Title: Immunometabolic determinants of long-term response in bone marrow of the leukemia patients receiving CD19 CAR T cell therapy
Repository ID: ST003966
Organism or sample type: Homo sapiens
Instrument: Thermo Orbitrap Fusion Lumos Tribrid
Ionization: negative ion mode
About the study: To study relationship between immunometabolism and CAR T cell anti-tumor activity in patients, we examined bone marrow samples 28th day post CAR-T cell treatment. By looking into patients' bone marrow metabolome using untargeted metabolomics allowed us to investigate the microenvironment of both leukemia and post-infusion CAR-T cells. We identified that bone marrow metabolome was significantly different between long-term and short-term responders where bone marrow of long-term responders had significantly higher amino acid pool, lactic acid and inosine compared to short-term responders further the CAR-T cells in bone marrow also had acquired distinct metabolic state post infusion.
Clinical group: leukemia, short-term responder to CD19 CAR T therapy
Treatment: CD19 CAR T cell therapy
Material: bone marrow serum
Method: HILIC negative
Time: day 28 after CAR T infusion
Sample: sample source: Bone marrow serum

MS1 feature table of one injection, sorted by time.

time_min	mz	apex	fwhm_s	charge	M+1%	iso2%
3.79	204.0875	1.9e5	20	-	-	-
3.79	530.3023	1.5e5	23	-	-	-
3.80	213.0171	5.2e5	33	-	-	-
3.80	247.0728	2.0e5	23	-	-	-
3.80	123.0873	1.5e5	32	-	-	-
3.80	552.3315	8.4e4	28	-	-	-
3.81	75.0087	7.2e5	38	-	-	-
3.81	133.0506	4.6e5	34	-	-	-
3.81	285.8880	7.6e4	22	-	-	-
3.81	222.1136	7.6e4	17	-	-	-
3.82	115.0401	1.1e6	25	-	-	-
3.82	129.0193	6.4e5	110	-	-	-
3.82	163.0612	2.4e5	24	-	-	-
3.82	119.0599	1.9e5	33	-	-	-
3.82	98.0247	1.6e5	82	-	-	-
3.82	263.9498	1.3e5	29	-	-	-
3.83	257.1009	1.7e5	16	-	-	-
3.83	240.0362	1.6e5	26	-	-	-
3.83	202.0334	1.5e5	12	-	-	-
3.83	209.0666	1.4e5	15	-	-	-
3.83	285.0076	1.1e5	17	-	-	-
3.83	161.0356	9.4e4	75	-	-	-
3.83	296.1068	8.8e4	23	-	-	-
3.83	636.3892	8.3e4	18	-	-	-
3.83	287.0165	7.8e4	31	-	-	-
3.83	528.3100	7.7e4	39	-	-	-
3.83	626.3688	7.5e4	18	-	-	-
3.83	169.0177	7.5e4	28	-	-	-
3.85	117.0605	3.5e5	27	-	-	-
3.85	508.3411	2.8e5	35	1	32	-
3.85	165.0768	1.7e5	20	-	-	-
3.85	200.1292	1.0e5	13	-	-	-
3.86	295.1034	6.6e5	31	-	-	-
3.86	286.0150	5.2e5	46	-	-	-
3.86	199.0588	3.8e5	19	-	-	-
3.86	117.0529	2.8e5	30	-	-	-
3.86	506.3254	2.1e5	37	-	-	-
3.86	281.0515	2.1e5	28	-	-	-
3.86	598.3373	2.1e5	19	1	30	-
3.86	313.1196	9.5e4	13	-	-	-
3.86	640.4205	8.7e4	18	-	-	-
3.86	121.0777	8.4e4	47	-	-	-
3.87	103.0037	7.5e5	37	-	-	-
3.87	117.0593	7.2e5	31	1	10	-
3.87	612.3892	2.5e5	17	1	36	-
3.87	117.0619	1.5e5	25	-	-	-
3.87	223.0823	1.1e5	25	-	-	-
3.87	209.0455	1.0e5	17	-	-	-
3.87	591.3913	9.1e4	26	-	-	-
3.87	622.3372	7.7e4	19	-	-	-
3.88	179.0349	1.8e5	26	-	-	-
3.88	194.9886	7.8e4	42	-	-	-
3.88	624.3526	7.7e4	18	-	-	-
3.90	239.0597	3.0e5	154	-	-	-
3.90	199.9782	1.3e5	30	-	-	-
3.90	87.0106	7.7e4	9	-	-	-
3.91	638.4048	7.7e4	19	-	-	-
3.92	71.0502	2.4e5	32	-	-	-
3.93	283.9994	1.1e5	37	-	-	-
3.93	212.0023	1.1e5	43	-	-	-
3.94	191.0198	6.3e5	38	1	9	-
3.96	255.0371	2.9e5	13	-	-	-
3.96	277.0191	1.8e5	9	-	-	-
3.96	292.0747	7.6e4	18	-	-	-
3.97	233.0292	4.2e5	21	-	-	-
3.97	88.0040	1.2e5	103	-	-	-
3.97	104.0100	9.0e4	23	-	-	-
3.98	173.0081	4.0e5	11	-	-	-
3.99	322.0918	1.1e5	10	-	-	-
4.00	300.0308	2.0e5	19	-	-	-
4.00	472.0194	8.6e4	11	-	-	-
4.01	291.0712	5.6e5	17	-	-	-
4.01	320.9870	1.7e5	19	-	-	-
4.01	398.1087	7.5e4	8	-	-	-
4.02	215.0019	1.7e5	58	-	-	-
4.02	151.0474	1.4e5	9	-	-	-
4.02	151.0538	9.6e4	5	-	-	-
4.02	150.0188	9.0e4	19	-	-	-
4.02	319.1164	7.8e4	13	-	-	-
4.03	303.0754	2.9e5	15	-	-	-
4.03	178.2960	1.8e5	4	-	-	-
4.03	215.0252	9.1e4	20	-	-	-
4.03	133.0153	8.3e4	16	-	-	-
4.03	464.2058	7.7e4	18	-	-	-
4.04	381.0084	4.1e5	21	1	15	-
4.04	266.0225	2.6e5	19	-	-	-
4.04	150.7711	2.1e5	13	-	-	-
4.04	364.9815	1.1e5	16	-	-	-
4.04	317.9910	8.0e4	16	-	-	-
4.05	319.9855	9.2e5	21	-	-	-
4.05	141.0169	6.9e5	5	-	-	-
4.05	108.0203	6.5e5	18	-	-	-
4.06	419.8742	7.3e4	19	-	-	-
4.07	463.2026	3.4e5	18	-	-	-
4.07	674.3907	1.9e5	16	-	-	-
4.07	491.2338	1.5e5	16	-	-	-
4.07	178.9937	1.3e5	157	-	-	-
4.07	378.0122	1.1e5	20	-	-	-
4.07	166.9936	9.6e4	19	-	-	-
4.08	341.0156	2.6e5	14	-	-	-
